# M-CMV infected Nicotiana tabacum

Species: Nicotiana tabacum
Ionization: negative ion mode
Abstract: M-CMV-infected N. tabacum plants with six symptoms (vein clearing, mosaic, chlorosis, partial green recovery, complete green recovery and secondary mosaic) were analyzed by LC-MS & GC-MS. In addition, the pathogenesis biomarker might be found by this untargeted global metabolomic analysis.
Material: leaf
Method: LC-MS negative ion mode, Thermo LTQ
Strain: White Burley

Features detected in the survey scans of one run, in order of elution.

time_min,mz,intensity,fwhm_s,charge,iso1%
6.23,425.6,1.5e3,7,-,-
6.23,851.3,1.4e3,5,-,-
6.23,296.5,1.4e3,4,-,-
6.23,225.1,1.1e3,28,-,-
6.23,506.7,6.1e3,5,-,-
6.23,903.1,3.5e3,6,-,-
6.23,393.1,3.3e3,7,1,41
6.23,565.8,3.2e3,4,-,-
6.23,971.7,2.3e3,3,-,-
6.23,686.0,1.9e3,7,-,-
6.23,209.1,1.8e3,20,-,-
6.23,114.1,1.8e3,40,-,-
6.23,893.4,1.7e3,3,1,70
6.23,877.9,1.4e3,3,-,-
6.23,198.3,1.3e3,5,-,-
6.23,415.2,1.2e3,4,-,-
6.23,555.6,1.2e3,5,-,-
6.23,395.3,1.1e3,3,-,-
6.23,897.2,9.9e2,3,-,-
6.23,431.6,8.7e2,3,-,-
6.24,639.6,5.9e3,3,-,-
6.24,794.2,5.3e3,4,-,-
6.24,507.7,3.6e3,5,1,48
6.24,904.0,3.3e3,6,1,60
6.24,841.7,3.3e3,5,-,-
6.24,779.4,2.6e3,5,-,-
6.24,679.7,2.3e3,2,-,-
6.24,626.8,2.1e3,3,-,-
6.24,178.3,1.8e3,4,-,-
6.24,895.3,1.2e3,3,-,-
6.25,505.4,2.5e3,3,-,-
6.25,687.1,2.1e3,4,-,-
6.25,118.1,1.7e3,31,-,-
6.25,197.2,1.6e3,17,-,-
6.25,828.7,1.4e3,7,-,-
6.25,827.8,1.3e3,4,-,-
6.25,796.2,1.2e3,4,-,-
6.25,918.2,8.3e2,4,-,-
6.26,160.3,2.6e3,14,-,-
6.26,180.1,2.2e3,25,-,-
